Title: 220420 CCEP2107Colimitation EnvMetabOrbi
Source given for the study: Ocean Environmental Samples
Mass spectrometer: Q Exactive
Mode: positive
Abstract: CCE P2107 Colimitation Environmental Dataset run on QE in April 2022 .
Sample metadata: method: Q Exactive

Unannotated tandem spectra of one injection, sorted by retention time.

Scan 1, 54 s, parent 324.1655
m/z	height
84.0446	0.10
85.0287	0.10
87.0443	0.21
88.0758	0.13
98.0602	0.23
112.0507	0.12
116.0707	0.15
118.0863	0.18
130.0864	0.63
144.1021	0.13
146.0813	0.33
160.0971	0.43
178.1077	0.10
274.1286	0.21
288.1446	0.13
292.1393	0.64
306.1550	0.81
324.1680	1.00

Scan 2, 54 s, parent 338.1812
m/z	height
85.0286	0.13
87.0443	0.12
88.0759	0.32
98.0602	0.24
100.0758	0.11
102.0551	0.11
112.0757	0.12
118.0863	0.27
130.0864	0.11
132.1021	0.18
142.0864	0.15
144.1021	0.16
160.0970	0.84
174.1127	0.50
192.1231	0.14
306.1547	0.45
320.1704	0.28
338.1845	1.00

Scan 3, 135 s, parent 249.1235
m/z	height
127.0755	0.81
203.1185	0.07
204.1041	0.02
205.1336	0.03
214.1231	0.03
216.0898	0.02
217.0979	0.02
221.1292	0.02
231.0798	0.04
231.1158	0.39
231.1522	0.34
249.1273	1.00

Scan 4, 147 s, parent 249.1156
m/z	height
127.0754	0.84
188.0939	0.04
189.1028	0.06
203.1187	0.11
204.1021	0.03
205.1330	0.02
216.0896	0.06
217.0976	0.03
221.1287	0.02
231.0800	0.05
231.1131	1.00
231.1505	0.03
232.0971	0.06

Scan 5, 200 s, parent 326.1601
m/z	height
88.0394	0.24
94.0652	0.11
95.0856	0.14
126.0551	0.07
140.0707	0.11
166.0865	0.06
186.0765	0.07
216.1385	0.08
234.1527	0.07
262.1440	0.07
266.1389	0.08
280.1548	0.94
291.1246	0.06
308.1135	0.08
308.1496	0.11
309.1399	0.11
311.1569	0.06
326.1568	1.00

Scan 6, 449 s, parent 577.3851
m/z	height
81.0702	0.09
93.0701	0.11
95.0491	0.13
95.0856	0.12
99.0444	0.12
105.0700	0.09
107.0856	0.11
109.0648	0.12
131.0859	0.09
133.1013	0.11
135.0806	0.11
161.0963	0.11
165.0910	0.10
203.1065	0.10
289.1173	0.13
437.3012	0.10
559.3729	0.15
577.3868	1.00

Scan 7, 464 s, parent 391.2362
m/z	height
95.0857	0.02
107.0857	0.02
135.0805	0.02
149.0236	1.00
167.0341	0.09
168.1385	0.07
195.1492	0.04
196.1335	0.10
203.1308	0.09
204.1152	0.84
213.1600	0.29
214.1441	0.40
221.1415	0.05
231.1708	0.04
373.1948	0.02

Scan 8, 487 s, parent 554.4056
m/z	height
81.0703	0.08
93.0700	0.11
95.0493	0.10
95.0858	0.13
97.0650	0.08
105.0699	0.09
107.0857	0.09
109.1013	0.08
119.0857	0.08
121.0649	0.08
121.1014	0.09
133.1014	0.08
145.1014	0.08
156.1022	0.12
312.2168	0.15
518.3871	0.13
536.3933	0.17
554.4061	1.00

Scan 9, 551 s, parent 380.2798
m/z	height
89.0599	0.52
91.0544	0.50
93.0700	0.52
95.0857	0.46
105.0701	0.50
107.0857	0.49
119.0858	0.65
131.0859	0.50
133.1013	0.47
151.0967	0.89
157.1015	0.46
191.1066	0.50
303.1591	0.46
317.1748	0.54
331.1539	0.58
345.1694	1.00
345.2069	0.77
363.1799	0.82

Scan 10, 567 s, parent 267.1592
m/z	height
109.0650	0.15
119.0858	0.15
123.0805	0.31
123.1168	0.17
135.0806	0.21
137.0599	0.15
147.1170	0.16
165.0912	1.00
179.0705	0.23
179.1431	0.17
189.1278	0.18
193.1226	0.17
207.1369	0.26
211.0965	0.54
221.1535	0.15
235.1331	0.94
249.1854	0.20
267.1577	0.81

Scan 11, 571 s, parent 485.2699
m/z	height
81.0701	0.04
85.1013	0.04
95.0856	0.07
98.9842	0.02
109.1013	0.04
121.0684	0.02
139.0156	0.33
177.0312	0.04
195.0418	0.02
201.0346	0.03
213.0523	0.06
285.2426	1.00
313.2738	0.03
405.2404	0.15
485.2713	0.06

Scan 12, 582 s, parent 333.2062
m/z	height
79.0545	0.43
81.0701	0.43
91.0543	0.43
93.0700	0.96
95.0856	0.36
105.0700	0.66
107.0493	0.63
107.0856	0.94
111.0442	0.89
119.0857	0.51
133.1012	0.41
135.0805	0.55
147.0806	0.37
149.0963	0.47
153.0912	0.47
161.0962	0.43
315.1957	0.64
333.2087	1.00

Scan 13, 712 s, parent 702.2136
m/z	height
91.0575	0.65
149.0450	0.17
167.0556	0.23
223.0639	0.40
225.0431	0.31
227.0223	0.06
268.9786	0.13
281.0510	0.13
285.0099	0.63
297.0828	0.09
299.0620	0.66
303.0209	0.07
341.0180	0.11
355.0703	1.00
359.0288	0.67
371.1016	0.24
373.0810	0.09
429.0893	0.26

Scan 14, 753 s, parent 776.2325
m/z	height
91.0575	0.65
149.0449	0.22
167.0556	0.20
223.0639	0.28
225.0431	0.29
227.0224	0.07
268.9787	0.13
281.0510	0.19
285.0097	0.69
297.0829	0.08
299.0619	0.83
341.0179	0.09
344.9774	0.07
355.0702	1.00
359.0287	0.54
371.1015	0.28
373.0806	0.07
429.0890	0.25
